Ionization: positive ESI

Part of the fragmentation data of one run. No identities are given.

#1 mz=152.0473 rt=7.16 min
strong (>30%): 88.004 97.010 152.047
medium (5-30%): 58.066 59.073 87.004 89.002 100.014 111.020 115.964 128.019 133.974
weak (<5%): 71.090 77.999 78.999 89.059 96.009 98.007 99.014 100.024 105.003 106.015 109.019 111.968 116.972 117.960 118.035 125.060 129.021 130.017 138.980 146.029

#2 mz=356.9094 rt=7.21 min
strong (>30%): 90.977 220.935
medium (5-30%): 288.922
weak (<5%): 61.888 101.973 158.964 304.029 309.898 338.341

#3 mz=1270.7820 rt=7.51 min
strong (>30%): 86.097 146.981 184.074
weak (<5%): 71.040 177.801 187.965 203.199 221.186 529.528 564.762

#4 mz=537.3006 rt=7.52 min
strong (>30%): 104.992
medium (5-30%): 90.977 105.070 116.992 135.003 207.024 329.242 343.261 371.254 469.314
weak (<5%): 62.982 80.062 104.107 165.014 184.074 225.949 356.150

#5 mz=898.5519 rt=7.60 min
strong (>30%): 86.097 146.982 184.073
medium (5-30%): 51.894 168.943 184.978 469.005 619.798 647.497 662.770

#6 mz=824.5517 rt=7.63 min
strong (>30%): 86.097 184.074
medium (5-30%): 146.982 162.956 185.077
weak (<5%): 71.086 81.890 83.001 91.925 125.000 146.185 203.799 224.268 524.790 561.967

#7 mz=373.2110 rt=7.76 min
strong (>30%): 313.300
medium (5-30%): 312.297 314.303 373.212
weak (<5%): 57.070 58.073 60.081 67.054 69.070 71.086 72.089 81.070 85.101 95.085 96.088 122.054 311.294

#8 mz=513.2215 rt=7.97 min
strong (>30%): 373.212 445.232
medium (5-30%): 374.214 446.235
weak (<5%): 79.971 144.102 177.108 311.846 320.652 393.435

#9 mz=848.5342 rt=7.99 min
strong (>30%): 86.097 146.982 184.073
medium (5-30%): 125.000 597.486
weak (<5%): 57.070 60.081 67.054 71.073 71.086 81.070 85.101 95.086 109.102 174.085 185.077 320.283 549.354 721.481 780.539

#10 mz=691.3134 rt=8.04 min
strong (>30%): 184.073 691.314
medium (5-30%): 181.026 185.077
weak (<5%): 53.990 54.072 83.049 86.096 88.964 111.904 124.999 421.922 491.417 525.713

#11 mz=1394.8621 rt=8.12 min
strong (>30%): 184.073
medium (5-30%): 86.097 146.982
weak (<5%): 60.081 61.954 71.086 196.082 348.012 400.655 605.429 853.873 1167.423

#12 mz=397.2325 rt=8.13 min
strong (>30%): 325.211 397.233
medium (5-30%): 326.215
weak (<5%): 116.992 184.072 337.310

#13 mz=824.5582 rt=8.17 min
strong (>30%): 86.097 184.073
medium (5-30%): 125.000 146.982 162.956 185.077
weak (<5%): 51.052 57.070 60.081 81.070 95.085 104.107 186.078 353.999 460.398 512.219 524.089 603.527 641.085 715.330

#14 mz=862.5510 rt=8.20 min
strong (>30%): 86.097 146.982 184.074
medium (5-30%): 185.077 212.104
weak (<5%): 60.005 67.055 81.070 95.086 125.000 322.115 361.794 410.463 458.717

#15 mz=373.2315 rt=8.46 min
strong (>30%): 301.211 373.233
weak (<5%): 301.180 302.213 313.300

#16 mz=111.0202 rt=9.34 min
strong (>30%): 88.004 97.010
medium (5-30%): 70.102 87.004 89.002 98.007
